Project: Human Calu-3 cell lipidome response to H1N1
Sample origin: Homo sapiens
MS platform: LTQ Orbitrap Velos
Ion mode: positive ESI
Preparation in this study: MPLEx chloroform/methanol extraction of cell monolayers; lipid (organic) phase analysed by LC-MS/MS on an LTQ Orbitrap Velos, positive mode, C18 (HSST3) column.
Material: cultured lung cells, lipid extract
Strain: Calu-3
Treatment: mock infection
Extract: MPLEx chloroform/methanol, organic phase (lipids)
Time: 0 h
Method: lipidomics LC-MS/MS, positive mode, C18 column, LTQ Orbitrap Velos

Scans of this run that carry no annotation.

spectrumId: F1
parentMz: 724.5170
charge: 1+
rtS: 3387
mz: [91.0531,93.0687,95.0843,97.0635,105.0685,107.0841,109.0998,117.0682,119.0840,121.0995,123.0788,123.1151,129.0528,129.0680,131.0838,133.0992,135.1149,145.0991,146.9796,147.1146,149.1304,157.0990,159.1143,161.1302,171.1143,175.1454,185.1295,187.1456,189.1610,199.1449,203.1764,266.2803,269.2226,284.2907,361.2688,364.2560]
intensity: [11.74,8.83,10.53,4.06,10.31,7.98,5.83,5.76,16.99,10.78,2.71,2.78,13.21,2.87,7.46,11.18,4.74,4.77,6.42,6.38,2.77,5.93,3.23,4.01,5.49,3.40,3.80,2.19,2.45,2.43,19.01,21.29,9.05,2.20,100.00,37.65]

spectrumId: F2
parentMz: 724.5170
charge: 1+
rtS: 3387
mz: [441.3886,577.6797,578.4636,599.6874,600.5000,601.6604]
intensity: [6.75,8.95,9.39,11.24,100.00,7.06]

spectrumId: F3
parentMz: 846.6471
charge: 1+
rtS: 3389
mz: [183.9989,201.1324,237.0259,438.7375,505.2994,547.6453,552.4080,662.2147,679.6504,733.2977,775.7405]
intensity: [100.00,38.78,34.61,52.39,37.44,81.57,76.27,71.90,52.03,94.03,62.43]

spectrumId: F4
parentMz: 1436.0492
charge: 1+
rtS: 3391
mz: [124.9988,184.0704,185.0741,236.1275,276.9854,278.2526,304.3023,364.3847,577.5097,578.5134,705.5914,860.1473,980.5806,1156.8279,1193.5507,1193.6292,1268.8503,1297.5203,1338.2072]
intensity: [4.46,100.00,7.19,2.41,2.34,2.30,2.24,2.10,16.14,16.05,2.01,2.01,2.32,2.36,3.05,3.11,3.77,5.99,2.58]

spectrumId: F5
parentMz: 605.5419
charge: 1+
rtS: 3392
mz: [91.0531,93.0687,95.0843,96.0879,97.0637,97.0999,107.0841,109.0997,111.0789,111.1153,121.0995,123.1151,135.1149,137.1304,149.1303,151.1459,153.1250,163.1458,165.1611,177.1611,247.2383,265.2485,437.1819,493.2420,549.3037,605.5425]
intensity: [3.11,21.00,100.00,2.03,3.35,42.50,17.79,64.01,4.32,19.29,38.18,24.21,36.28,8.04,16.49,5.15,3.32,4.78,2.92,2.67,5.64,6.83,12.57,26.78,10.65,6.81]

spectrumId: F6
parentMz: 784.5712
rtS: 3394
mz: [106.8460,109.0167,136.0147,144.8977,146.9795,184.0706,191.9964,228.7647,255.9524,259.0305,319.2984,324.1317,336.4153,399.8858,437.6737,548.2219,578.5019,579.5180,600.5088,601.4989,724.4969,725.4860,741.4614,784.5616]
intensity: [2.55,2.73,2.57,2.27,17.79,100.00,2.03,2.25,2.34,2.14,2.20,2.25,2.83,2.42,2.98,2.36,3.47,5.20,3.16,15.42,3.02,14.47,3.74,9.87]

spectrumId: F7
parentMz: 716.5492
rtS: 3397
mz: [184.0265,281.1977,295.1366,349.1354,377.2746,432.1111,476.4579,628.5514,697.5496,698.6838]
intensity: [100.00,12.37,16.96,43.16,14.15,11.93,31.22,19.75,22.19,34.81]

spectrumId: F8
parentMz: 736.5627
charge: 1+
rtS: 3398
mz: [184.0535,395.3635,589.4016,611.7946,612.7664,661.3866,704.3713,718.9904,723.0485]
intensity: [100.00,38.07,97.57,45.71,39.72,48.40,74.11,18.09,61.49]

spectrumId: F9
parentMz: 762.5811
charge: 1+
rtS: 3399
mz: [183.9982,184.9882,186.0157,378.2787,385.3219,744.5874]
intensity: [100.00,32.57,10.57,21.01,8.42,3.42]

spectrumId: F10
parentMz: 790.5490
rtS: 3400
mz: [184.0659,185.0719,186.0794,605.5953,649.6345,692.6711,731.5504,747.7332]
intensity: [23.07,7.93,8.40,100.00,3.01,2.24,30.76,2.03]

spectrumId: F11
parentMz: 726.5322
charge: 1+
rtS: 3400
mz: [91.0530,93.0687,95.0844,97.0637,97.0999,105.0686,107.0842,109.0998,111.0792,111.1155,119.0840,121.0995,123.1153,129.0532,133.0993,135.1150,137.1306,147.1148,149.1305,161.1302,163.1461,175.1456,263.2330,266.2801,267.2829,290.2792,292.2957,310.3066,337.2691,339.2846,363.2840,390.2716]
intensity: [6.46,9.50,28.88,3.81,8.47,6.18,9.48,16.08,2.03,2.38,7.30,9.96,7.73,3.16,8.99,8.53,3.98,6.18,4.69,4.90,3.21,3.46,4.39,4.31,2.31,2.09,25.05,2.03,100.00,11.88,3.98,14.25]

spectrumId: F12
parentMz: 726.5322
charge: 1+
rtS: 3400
mz: [337.3742,361.3055,363.4012,364.2347,365.2660,366.3757,388.3814,390.3013,585.5630,602.6086,628.6057,667.5542,684.7684,708.6105]
intensity: [18.88,2.33,2.52,5.81,5.43,4.21,14.98,100.00,28.98,3.93,4.05,6.48,3.34,22.77]
